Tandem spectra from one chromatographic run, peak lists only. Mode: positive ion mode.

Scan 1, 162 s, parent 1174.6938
{1174.6989, 100},
{1061.6144, 2},
{1010.3661, 1},
{736.4109, 1},
{1146.6628, 1},
{1002.5576, 1},
{377.2624, 1},
{916.8282, 1},
{580.3707, 1},
{1156.7023, 1},
{478.2960, 1},
{433.2346, 1},
{737.4288, 1},
{320.1613, 1}

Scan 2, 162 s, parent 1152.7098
{621.3804, 100},
{1135.6930, 71},
{310.2357, 66},
{1134.6917, 65},
{714.4351, 65},
{523.3146, 63},
{522.3165, 62},
{843.4814, 61},
{934.5674, 51},
{1152.6964, 44},
{844.4763, 43},
{715.4402, 37},
{532.3382, 33},
{740.4755, 29}

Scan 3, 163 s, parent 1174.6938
{1174.7084, 100},
{388.8288, 17},
{736.4070, 7},
{1168.9323, 6},
{688.4493, 6},
{1167.0275, 5},
{996.5785, 5},
{107.9055, 5},
{1171.7362, 4},
{865.4739, 4},
{1171.1536, 4},
{1060.3883, 3},
{1143.7047, 3},
{1169.1425, 2}

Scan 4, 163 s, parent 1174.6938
{1174.7009, 100},
{1037.6776, 23},
{1076.4872, 12},
{1006.0000, 8},
{468.7238, 8},
{1158.5734, 7},
{1169.0836, 7},
{1019.9852, 7},
{1169.4148, 6},
{690.2100, 6},
{1169.6276, 5},
{1118.5354, 5},
{1169.7814, 5},
{547.6411, 4}

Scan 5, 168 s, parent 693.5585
{693.5651, 100},
{242.2790, 1},
{147.0991, 1},
{204.1465, 1},
{608.3744, 1},
{59.0475, 1}

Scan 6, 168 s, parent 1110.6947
{1110.6853, 100},
{843.4594, 19},
{1093.8651, 10},
{1093.7025, 9},
{839.8196, 8},
{1094.2303, 7},
{579.3713, 7},
{714.4568, 6},
{715.4389, 6}

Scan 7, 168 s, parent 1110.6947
{692.5026, 100},
{827.5100, 98},
{1093.7103, 88},
{1092.7164, 83},
{1093.7396, 74},
{566.9054, 63},
{480.3305, 63},
{1092.7552, 61},
{1084.5193, 58},
{430.9068, 55},
{530.2634, 54},
{1094.6582, 49},
{700.4230, 46},
{892.5776, 44}

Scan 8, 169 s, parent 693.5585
{693.5643, 100},
{563.8217, 2},
{174.1257, 2},
{177.1622, 1},
{625.0422, 1},
{679.6696, 1},
{240.0384, 1},
{332.2057, 1},
{608.6119, 1},
{170.0884, 1},
{224.1264, 1},
{417.3265, 1},
{615.4543, 1},
{689.5194, 1}

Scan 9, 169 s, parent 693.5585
{693.5615, 100},
{181.1534, 3},
{275.1975, 2},
{436.2632, 2},
{138.0749, 2},
{221.1601, 2},
{510.3409, 2},
{518.3934, 2},
{317.1692, 2},
{197.1130, 2},
{130.0886, 1},
{482.1365, 1},
{591.4677, 1}

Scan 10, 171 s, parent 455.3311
{455.3345, 100},
{265.0850, 1}

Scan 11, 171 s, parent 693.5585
{693.5623, 100},
{471.5041, 1}

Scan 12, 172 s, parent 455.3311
{455.3342, 100},
{373.2564, 1}

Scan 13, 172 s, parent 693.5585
{693.5637, 100},
{315.1615, 1},
{349.2846, 1}

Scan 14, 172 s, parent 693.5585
{693.5641, 100},
{381.0936, 1},
{177.0595, 1},
{652.7603, 1}

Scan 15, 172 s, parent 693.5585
{693.5647, 100},
{160.0361, 3},
{130.0988, 2},
{427.3174, 2},
{391.3041, 1},
{133.0580, 1},
{587.1530, 1},
{465.2788, 1},
{610.4627, 1},
{300.2056, 1},
{599.3648, 1},
{600.1100, 1},
{335.1488, 1},
{689.5388, 1}

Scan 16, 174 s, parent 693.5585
{693.5646, 100},
{414.0898, 1},
{663.4622, 1},
{689.2466, 1},
{634.6791, 1},
{597.3691, 1},
{689.4282, 1}

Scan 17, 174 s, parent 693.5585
{693.5650, 100},
{123.0401, 2},
{651.3987, 2},
{296.0939, 2},
{59.0626, 2},
{638.3519, 2},
{115.0832, 1},
{303.1253, 1},
{652.3387, 1},
{491.2205, 1},
{681.4776, 1},
{57.0311, 1},
{190.0792, 1},
{525.2416, 1}

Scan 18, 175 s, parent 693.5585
{693.5622, 100},
{349.2537, 4},
{339.2052, 2},
{689.8304, 1},
{229.0876, 1},
{513.5007, 1},
{537.3489, 1}

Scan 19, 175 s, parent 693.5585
{693.5622, 100},
{73.0257, 4},
{320.2459, 4},
{132.9844, 2},
{319.1642, 2},
{248.1629, 2},
{411.2389, 2},
{220.1277, 2},
{309.1683, 1},
{413.2819, 1},
{586.3826, 1},
{353.1306, 1},
{342.1992, 1},
{613.5427, 1}

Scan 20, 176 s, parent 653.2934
{653.2970, 100},
{385.1283, 4},
{313.1960, 3},
{233.1833, 3},
{342.1097, 2},
{371.1620, 2},
{377.1425, 2},
{650.8362, 2},
{591.4593, 2},
{388.3164, 1},
{425.2256, 1}

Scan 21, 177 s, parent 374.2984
{374.2986, 100},
{190.0709, 1}

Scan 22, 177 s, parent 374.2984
{374.3025, 100},
{95.0860, 3}

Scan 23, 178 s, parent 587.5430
{587.5467, 100},
{250.1711, 1}

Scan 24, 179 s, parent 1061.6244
{1061.6287, 100},
{793.3431, 3},
{914.5492, 2},
{1055.8318, 1},
{868.5648, 1}

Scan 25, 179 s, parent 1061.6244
{1061.6277, 100},
{535.2578, 3},
{450.2901, 2},
{868.5358, 2},
{157.1206, 1},
{386.1597, 1}

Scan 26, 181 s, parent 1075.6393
{1075.6425, 100},
{319.1887, 2},
{751.3429, 2},
{928.5901, 2},
{513.3619, 2},
{653.2017, 2},
{679.4432, 1},
{781.3417, 1},
{705.4300, 1},
{812.4979, 1},
{976.5270, 1},
{814.4998, 1},
{1048.4633, 1},
{928.6368, 1}

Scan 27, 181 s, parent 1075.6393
{1075.6438, 100},
{882.5742, 3},
{400.1626, 3},
{517.2560, 3},
{299.0999, 3},
{928.5649, 2},
{614.2971, 2},
{256.0847, 2},
{811.5030, 2},
{928.4881, 2},
{1031.6249, 1},
{705.7116, 1},
{462.2474, 1},
{613.4229, 1}

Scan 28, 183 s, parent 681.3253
{681.3286, 100},
{515.8787, 2},
{515.2678, 2},
{359.0454, 1},
{679.2028, 1},
{609.9385, 1},
{407.9784, 1}

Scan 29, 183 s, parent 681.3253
{681.3307, 100},
{589.2993, 5},
{71.0886, 3},
{645.4266, 2},
{645.3604, 2},
{663.3149, 2},
{515.2974, 1},
{470.1278, 1},
{678.2264, 1},
{275.2210, 1},
{544.3290, 1},
{589.3950, 1},
{565.3664, 1},
{489.3725, 1}

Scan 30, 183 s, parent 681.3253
{681.3273, 100},
{663.3087, 22},
{645.4438, 13},
{589.3117, 13},
{252.1278, 11},
{83.0850, 9},
{95.0093, 9},
{571.2849, 9},
{664.3225, 8},
{142.0598, 8},
{95.0899, 8},
{273.1370, 6},
{341.1129, 6},
{345.1536, 6}

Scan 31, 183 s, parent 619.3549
{619.3593, 100},
{499.2971, 4},
{69.0336, 3},
{337.1640, 3},
{391.1429, 3},
{80.0246, 3},
{107.9553, 2},
{517.3506, 2},
{80.9468, 2},
{392.1534, 2},
{293.1962, 2},
{133.0820, 2},
{342.7116, 2},
{223.1293, 1}

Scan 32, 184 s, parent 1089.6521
{1089.6606, 100},
{781.4791, 1}

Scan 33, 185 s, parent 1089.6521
{1089.6615, 100},
{632.1187, 1},
{646.2776, 1}

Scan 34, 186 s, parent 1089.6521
{1089.6503, 100},
{934.3166, 2},
{844.7102, 2},
{1082.8157, 1},
{800.1279, 1},
{1082.6560, 1},
{675.8928, 1},
{252.1507, 1}

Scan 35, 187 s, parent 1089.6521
{1089.6547, 100},
{417.0794, 10},
{314.1605, 10},
{267.1648, 5},
{1082.9635, 5},
{993.5063, 5},
{793.3424, 4},
{712.8967, 4},
{1082.7242, 2},
{682.8218, 1},
{1039.5437, 1}

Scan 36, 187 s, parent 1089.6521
{1089.6511, 100},
{57.0498, 17},
{843.5172, 8},
{363.2669, 7},
{706.3394, 6},
{604.2806, 6},
{172.0646, 5},
{511.2013, 5},
{896.5729, 4},
{707.3876, 4},
{880.5474, 4},
{1033.8461, 3},
{1071.6492, 3},
{831.6376, 3}

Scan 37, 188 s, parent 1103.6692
{1103.6798, 100},
{324.9729, 2},
{1032.0251, 2},
{1097.2170, 1},
{807.3538, 1},
{939.5856, 1},
{1095.6371, 1},
{957.6072, 1}

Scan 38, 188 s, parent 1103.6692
{1103.6758, 100},
{604.2859, 3},
{409.8036, 2},
{1097.1827, 1},
{967.5273, 1},
{1097.3889, 1},
{912.3979, 1}

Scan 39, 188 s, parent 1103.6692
{1103.6766, 100},
{384.1840, 4},
{72.9579, 2},
{345.1419, 1},
{794.3667, 1},
{660.4365, 1},
{547.2126, 1},
{481.1954, 1},
{956.5935, 1},
{1061.1871, 1},
{814.5096, 1}

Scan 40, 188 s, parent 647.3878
{647.3938, 100},
{121.0644, 1},
{527.3354, 1},
{391.1476, 1},
{83.0478, 1},
{69.0335, 1}

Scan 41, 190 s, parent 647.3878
{647.3909, 100},
{283.1601, 4}

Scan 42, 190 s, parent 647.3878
{647.3896, 100},
{406.2679, 5},
{241.2281, 3},
{335.2115, 3},
{179.0679, 3},
{392.1540, 2},
{129.0520, 2},
{407.7213, 2},
{179.1013, 1},
{517.3394, 1}

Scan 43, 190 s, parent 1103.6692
{1103.6669, 100},
{291.3355, 7},
{443.2076, 4},
{299.0924, 3},
{742.4831, 2},
{604.2880, 2},
{956.5887, 2},
{736.4039, 1},
{1099.0831, 1},
{559.1181, 1},
{912.0825, 1},
{1093.0157, 1},
{1100.5049, 1}

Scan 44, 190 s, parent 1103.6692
{1103.6704, 100},
{533.2079, 5},
{333.2065, 4},
{992.6605, 4},
{1022.2929, 3},
{402.1942, 3},
{291.2035, 3},
{1100.5367, 3},
{812.5067, 2},
{1036.2041, 2},
{551.4404, 2},
{929.5628, 2},
{1101.0669, 2},
{914.8937, 2}

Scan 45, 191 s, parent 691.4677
{435.2347, 100},
{436.2339, 20}

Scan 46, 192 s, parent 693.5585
{693.5641, 100},
{520.3723, 3},
{437.2443, 2},
{654.4420, 1},
{690.0030, 1},
{419.2291, 1},
{691.7552, 1}

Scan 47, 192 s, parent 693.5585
{693.5638, 100},
{437.2505, 3},
{119.0824, 3},
{203.1244, 2},
{235.1293, 2},
{436.2426, 2},
{493.2400, 1},
{265.1830, 1},
{675.4915, 1},
{387.2797, 1},
{242.2831, 1},
{341.0212, 1},
{654.4216, 1},
{591.3914, 1}

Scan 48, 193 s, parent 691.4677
{435.2368, 100},
{436.2383, 32},
{453.2454, 11},
{277.1415, 9},
{97.0628, 6},
{81.0691, 5},
{437.2332, 4},
{338.1750, 4},
{358.6718, 4}

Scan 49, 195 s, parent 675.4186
{675.4238, 100},
{389.2359, 1}

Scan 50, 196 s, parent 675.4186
{675.4199, 100},
{70.0664, 17},
{233.0714, 9},
{121.0671, 9},
{69.0326, 7},
{129.0560, 6},
{555.3554, 4},
{361.1457, 4},
{179.1004, 4},
{545.3944, 4},
{517.8876, 3},
{377.2689, 2},
{335.2185, 2},
{580.8515, 2}

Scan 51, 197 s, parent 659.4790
{659.4810, 100},
{313.2637, 6},
{572.5084, 6},
{487.9803, 5},
{380.3102, 4},
{627.4785, 4},
{145.1008, 3},
{403.2427, 3},
{347.2132, 3},
{489.4185, 3},
{603.3793, 2},
{392.1288, 1}

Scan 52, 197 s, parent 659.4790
{659.4823, 100},
{391.2089, 13},
{402.1874, 8},
{645.4320, 8},
{571.4501, 7},
{435.0934, 6},
{285.2632, 6},
{347.2198, 6},
{433.3447, 6},
{311.2897, 5},
{461.3801, 5},
{560.4533, 5},
{587.4464, 5},
{381.2922, 5}

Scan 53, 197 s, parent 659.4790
{347.2209, 100},
{659.4772, 83},
{165.0885, 46},
{175.1346, 42},
{391.2144, 38},
{404.2440, 37},
{145.0619, 37},
{348.2217, 33},
{403.2531, 31},
{156.0453, 28},
{383.1346, 27},
{73.0463, 25},
{392.2050, 24},
{605.4080, 24}

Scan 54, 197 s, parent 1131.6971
{1131.7031, 100},
{495.1840, 11},
{237.1774, 10},
{1049.6176, 2},
{1126.6648, 2},
{926.9001, 2},
{1086.5703, 2},
{1128.7860, 2},
{1124.1249, 1},
{1126.1895, 1}

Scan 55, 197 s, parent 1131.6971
{1131.7078, 100},
{57.0318, 15},
{280.1010, 13},
{87.0462, 13},
{751.3922, 11},
{686.4370, 10},
{659.2814, 9},
{175.1259, 7},
{284.9188, 6},
{259.1598, 6},
{101.0922, 6},
{831.6038, 5},
{886.5686, 4},
{839.5734, 4}

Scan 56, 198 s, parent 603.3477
{603.3526, 100},
{211.9558, 1},
{397.8465, 1},
{590.5687, 1}

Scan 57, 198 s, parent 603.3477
{603.3538, 100},
{347.2090, 2},
{291.1891, 1},
{433.1757, 1},
{419.3427, 1},
{217.9951, 1},
{517.4737, 1},
{601.4608, 1}

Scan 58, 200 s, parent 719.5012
{719.5051, 100},
{435.2365, 16},
{436.2358, 5},
{479.2632, 2},
{437.2297, 2},
{604.3303, 1},
{101.0958, 1},
{225.0851, 1},
{714.9555, 1},
{584.4552, 1},
{475.7195, 1}

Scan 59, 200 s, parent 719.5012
{435.2358, 100},
{719.5046, 44},
{436.2376, 25},
{437.2315, 6}

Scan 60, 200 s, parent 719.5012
{435.2366, 100},
{436.2364, 34},
{437.2379, 10},
{60.0801, 4}

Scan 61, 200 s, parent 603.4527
{603.4605, 100},
{505.4526, 6},
{469.9173, 5},
{83.0863, 3},
{588.4611, 2},
{544.1110, 2},
{589.4937, 2},
{563.4519, 1},
{347.2197, 1},
{543.4619, 1}

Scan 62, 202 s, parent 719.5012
{719.5067, 100},
{435.2337, 59},
{436.2359, 16}

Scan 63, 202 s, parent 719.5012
{435.2377, 100},
{436.2411, 19}

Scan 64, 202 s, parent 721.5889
{721.5989, 100},
{721.5116, 5},
{721.8439, 1},
{721.9152, 1}

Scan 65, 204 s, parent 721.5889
{721.5984, 100},
{71.0826, 2},
{441.2647, 1},
{453.2987, 1},
{87.0401, 1},
{395.2144, 1}

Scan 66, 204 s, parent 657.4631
{657.4683, 100},
{252.1624, 3},
{601.3988, 2},
{626.5526, 1}

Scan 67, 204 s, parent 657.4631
{657.4689, 100},
{642.6057, 4},
{287.1056, 4},
{317.1638, 2},
{373.2748, 2},
{604.6848, 2},
{227.1960, 1},
{398.8191, 1},
{365.3959, 1},
{332.2560, 1},
{654.5994, 1},
{419.3422, 1},
{601.3987, 1}

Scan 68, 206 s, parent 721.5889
{721.5939, 100},
{81.0347, 4},
{462.3800, 3},
{272.1830, 3},
{86.0979, 3},
{443.8128, 2},
{531.4862, 1},
{652.3453, 1},
{444.5411, 1}

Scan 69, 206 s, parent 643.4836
{643.4863, 100},
{101.0946, 7},
{640.4773, 6},
{381.3381, 4},
{511.0103, 3},
{471.4601, 3},
{627.5399, 3},
{508.9274, 2},
{576.9178, 2},
{587.4048, 2},
{639.3751, 1},
{237.1174, 1}

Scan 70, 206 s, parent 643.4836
{643.4886, 100},
{354.2983, 10},
{111.0792, 6},
{279.1908, 5},
{435.3791, 5},
{99.1200, 4},
{69.0703, 4},
{599.1816, 4},
{489.4295, 4},
{591.3547, 3},
{291.1869, 3},
{626.4490, 3},
{131.0669, 3},
{165.0879, 2}

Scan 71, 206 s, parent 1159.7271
{1159.7325, 100},
{1157.6130, 4},
{88.0463, 3},
{1023.8234, 2},
{660.9420, 2},
{795.6829, 1},
{884.9282, 1}

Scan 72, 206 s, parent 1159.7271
{1159.7402, 100},
{59.0516, 11},
{904.4357, 7},
{883.7473, 6},
{1052.4827, 6},
{354.3300, 5},
{280.0668, 4},
{1153.2795, 4},
{1114.3738, 4},
{856.9500, 4},
{1023.9437, 4},
{556.5455, 4},
{637.3957, 3},
{455.3013, 2}

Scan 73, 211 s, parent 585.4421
{585.4485, 100},
{57.0685, 14},
{301.2143, 14},
{230.1457, 12},
{458.3602, 11},
{117.0882, 11},
{418.2398, 9},
{250.1758, 9},
{97.0632, 6},
{485.3688, 6},
{462.2483, 6},
{228.1306, 6},
{129.0956, 5},
{426.3181, 5}

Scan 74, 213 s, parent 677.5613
{677.5675, 100},
{337.2305, 2},
{674.1439, 1},
{541.2753, 1},
{283.2604, 1},
{654.8172, 1},
{504.4751, 1},
{676.0215, 1},
{621.3663, 1},
{673.9832, 1},
{674.8465, 1},
{676.0591, 1},
{553.4651, 1},
{159.1363, 1}

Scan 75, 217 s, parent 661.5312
{661.5378, 100},
{71.0854, 1}

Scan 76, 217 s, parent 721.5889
{721.5939, 100},
{683.4302, 1},
{418.9153, 1},
{139.0430, 1},
{311.1858, 1}

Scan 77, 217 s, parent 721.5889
{721.5937, 100},
{397.2818, 2},
{341.3046, 2},
{154.0796, 2},
{685.5496, 1},
{398.2865, 1},
{327.2019, 1},
{684.4246, 1},
{97.1023, 1},
{383.1817, 1},
{199.1005, 1},
{289.2074, 1},
{315.1586, 1},
{347.3031, 1}

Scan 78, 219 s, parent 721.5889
{721.5958, 100},
{57.0687, 2},
{383.9407, 1},
{615.6089, 1},
{626.9619, 1}

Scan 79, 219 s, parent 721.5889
{721.5950, 100},
{398.2832, 4},
{567.8104, 4},
{165.0941, 3},
{81.0292, 3},
{397.2673, 3},
{149.0933, 2},
{251.1676, 2},
{85.0976, 2},
{684.4265, 2},
{718.7052, 2},
{163.8513, 2},
{87.0441, 1},
{289.2139, 1}

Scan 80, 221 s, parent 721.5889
{721.5931, 100},
{503.0968, 1},
{111.0026, 1},
{245.1483, 1},
{685.4214, 1}

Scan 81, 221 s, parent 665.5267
{665.5320, 100},
{324.9854, 3},
{311.2916, 3},
{505.3303, 1},
{663.5928, 1},
{360.2579, 1},
{283.2695, 1},
{598.0333, 1},
{555.8279, 1},
{312.2922, 1}

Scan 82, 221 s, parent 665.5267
{665.5321, 100},
{169.1955, 1},
{71.0856, 1},
{351.3038, 1},
{311.2920, 1},
{555.3252, 1},
{495.2607, 1},
{470.3741, 1},
{526.2911, 1},
{384.2514, 1},
{538.9616, 1}

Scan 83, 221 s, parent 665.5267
{665.5324, 100},
{311.2929, 22},
{312.2945, 3},
{55.0534, 2},
{497.2821, 2},
{496.2667, 2},
{593.3557, 1},
{482.2193, 1},
{194.1479, 1},
{325.2095, 1},
{97.1029, 1},
{200.1534, 1}

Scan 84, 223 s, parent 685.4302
{685.4368, 100}

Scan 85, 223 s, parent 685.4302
{685.4384, 100},
{685.8418, 1}

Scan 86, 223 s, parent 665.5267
{665.5325, 100},
{497.2637, 2},
{608.3944, 1},
{661.2240, 1},
{609.4022, 1},
{609.4232, 1},
{355.9133, 1}

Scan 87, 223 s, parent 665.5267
{665.5327, 100},
{609.3902, 4},
{497.2666, 2},
{611.3949, 1},
{311.2939, 1},
{649.8391, 1},
{638.4768, 1},
{639.5146, 1},
{609.4553, 1},
{662.2721, 1}

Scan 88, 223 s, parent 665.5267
{665.5305, 100},
{311.2921, 13},
{124.0791, 8},
{553.3494, 5},
{496.2575, 4},
{312.3089, 3},
{312.2841, 3},
{297.1703, 3},
{441.2092, 3},
{497.2740, 3},
{348.3414, 2},
{631.4718, 2},
{662.3274, 1},
{439.2063, 1}

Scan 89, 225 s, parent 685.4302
{685.4376, 100}

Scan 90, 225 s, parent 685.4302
{685.4370, 100},
{685.6301, 1}

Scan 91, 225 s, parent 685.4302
{685.4380, 100},
{497.9117, 1}

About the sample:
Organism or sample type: Antarctic bacteria
Instrument: Agilent QTOF
Medium: GYA
Treatment: untreated control
Study: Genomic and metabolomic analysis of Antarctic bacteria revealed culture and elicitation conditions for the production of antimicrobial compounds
